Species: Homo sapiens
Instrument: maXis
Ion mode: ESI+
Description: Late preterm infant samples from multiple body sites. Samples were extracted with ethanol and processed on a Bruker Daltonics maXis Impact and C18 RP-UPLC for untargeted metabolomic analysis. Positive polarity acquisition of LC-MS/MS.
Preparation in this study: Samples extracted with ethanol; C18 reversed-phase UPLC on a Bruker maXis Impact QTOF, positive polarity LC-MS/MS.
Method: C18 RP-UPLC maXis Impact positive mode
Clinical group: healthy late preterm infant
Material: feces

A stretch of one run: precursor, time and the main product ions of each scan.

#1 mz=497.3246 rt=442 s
#Peak m/z;Relative
497.3248;100
494.3181;14
133.0876;10
494.8199;9
334.0973;9
495.3220;8
89.0585;7
415.1877;5
177.1091;4
475.1078;4
494.5764;3
375.1994;3
102.0676;3
311.1931;3

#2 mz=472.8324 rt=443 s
#Peak m/z;Relative
89.0584;100
177.1144;78
133.0864;71
318.2110;43
233.0776;42
329.2052;41
215.0218;29

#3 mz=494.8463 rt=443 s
#Peak m/z;Relative
105.0334;100
89.0595;83
133.0876;51
177.1135;45
311.1875;45
215.0312;33
149.0612;32
166.0969;32

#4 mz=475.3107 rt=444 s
#Peak m/z;Relative
475.3125;100
473.3491;48
472.3005;17
472.8085;16
89.0604;7
337.1068;5
177.1100;4
277.0974;4
133.0879;4
333.1898;4
215.0231;3
105.0347;3

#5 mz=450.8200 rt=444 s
#Peak m/z;Relative
407.0606;100
207.0569;79
215.0226;59
333.1938;52
89.0594;47
149.0610;47
133.0866;40

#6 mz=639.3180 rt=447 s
#Peak m/z;Relative
325.2021;100
337.1080;72
326.2058;18
338.1122;15
133.0862;3
339.1129;2
327.2087;2
89.0592;2
177.1149;1
636.4270;1

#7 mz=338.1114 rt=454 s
#Peak m/z;Relative
338.1120;100
207.0503;15
318.2108;13
251.0809;13
233.0677;11
277.0974;11
109.1022;9
163.0342;8
105.0331;8

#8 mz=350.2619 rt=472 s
#Peak m/z;Relative
331.2188;100
112.0290;81
149.0134;69
223.0505;61
167.0235;46
313.2073;42
131.0016;41
121.0346;27
332.2218;20
93.0206;18
295.1985;11
231.1480;10
105.0323;9
99.0197;8
112.9915;6
109.1027;6

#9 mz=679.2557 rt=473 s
#Peak m/z;Relative
365.1390;100
337.1072;50
366.1428;22
350.2632;11
338.1105;9
353.2684;9
350.7624;5
231.1450;5
367.1475;3
677.4816;3
112.0284;2
339.1142;1
351.2661;1

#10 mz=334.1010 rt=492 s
#Peak m/z;Relative
149.0608;100
105.0334;37
150.0623;7

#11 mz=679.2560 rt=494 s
#Peak m/z;Relative
365.1393;100
337.1073;43
366.1434;21
338.1110;10
367.1443;3
339.1143;1

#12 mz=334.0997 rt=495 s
#Peak m/z;Relative
149.0605;100
105.0334;33
150.0647;13
106.0382;4
151.0678;3
197.0132;3
179.0043;3

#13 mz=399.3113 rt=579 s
#Peak m/z;Relative
399.3107;100
115.9645;11
117.9606;6
397.4669;5

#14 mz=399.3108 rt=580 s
#Peak m/z;Relative
399.3100;100
115.9626;11
117.9599;6
396.4606;5
133.9743;5

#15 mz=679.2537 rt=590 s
#Peak m/z;Relative
365.1378;100
337.1064;49
366.1420;23
338.1095;9
367.1438;3
339.1133;2

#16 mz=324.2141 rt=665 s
#Peak m/z;Relative
233.9006;100
261.8958;66
238.8811;59
251.9123;54
116.9710;45
256.8901;44
228.8941;36
215.8882;35
243.8862;28
115.9641;28
246.9079;25
220.8677;24
210.8850;20
133.9749;16
235.9004;14
234.9002;13
279.9017;12
230.8673;12
262.8956;11
253.9063;10
192.8732;9
269.9247;9
118.9694;8
117.9612;8
134.9874;8
258.8834;8
126.9658;7
231.9026;7

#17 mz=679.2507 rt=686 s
#Peak m/z;Relative
365.1364;100
337.1067;58
366.1407;18
338.1094;7
367.1449;3
243.0976;3
365.0742;2

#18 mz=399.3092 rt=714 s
#Peak m/z;Relative
399.3073;100
115.9631;13
117.9579;3
133.9740;3

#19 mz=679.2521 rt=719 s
#Peak m/z;Relative
365.1371;100
337.1055;41
366.1396;22
338.1102;9
367.1463;2
243.0967;1

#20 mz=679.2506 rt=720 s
#Peak m/z;Relative
365.1371;100
337.1057;50
366.1406;15
338.1085;7
367.1372;3
337.0577;3
339.1100;2
243.0962;2
365.0426;2

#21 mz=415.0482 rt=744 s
#Peak m/z;Relative
149.0596;100
105.0325;32
283.0265;26
239.0009;22
212.9848;13
150.9861;10
150.0631;9
195.0126;8
265.0143;7
230.9952;7
220.9910;5
284.0286;4
176.9989;4
194.9743;3
168.9943;3
257.0127;3
106.0353;3
285.0293;2
134.9702;2
281.0309;2
371.0455;2
240.0086;2
369.0425;1
200.9830;1

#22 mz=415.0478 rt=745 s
#Peak m/z;Relative
149.0599;100
105.0323;35
283.0278;30
239.0010;18
212.9855;17
150.9848;11
150.0637;10
195.0107;7
168.9953;6
230.9926;6
220.9885;6
257.0133;5
265.0182;4
213.0232;3
194.9773;3
240.0074;3
284.0264;3
106.0353;3
177.0033;3
151.9872;2
196.0138;2
168.9710;2
415.0434;2
266.9974;2
213.9889;2
200.9855;2
95.0471;2
197.0120;2

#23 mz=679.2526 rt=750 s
#Peak m/z;Relative
365.1373;100
337.1056;47
366.1414;24
338.1100;9
367.1443;3
339.1135;2
243.1043;2
337.0453;1
391.0888;1
365.0430;1
485.0688;1

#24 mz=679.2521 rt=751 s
#Peak m/z;Relative
365.1370;100
337.1064;57
366.1407;21
338.1095;11
367.1436;3
391.0873;2
339.1098;1
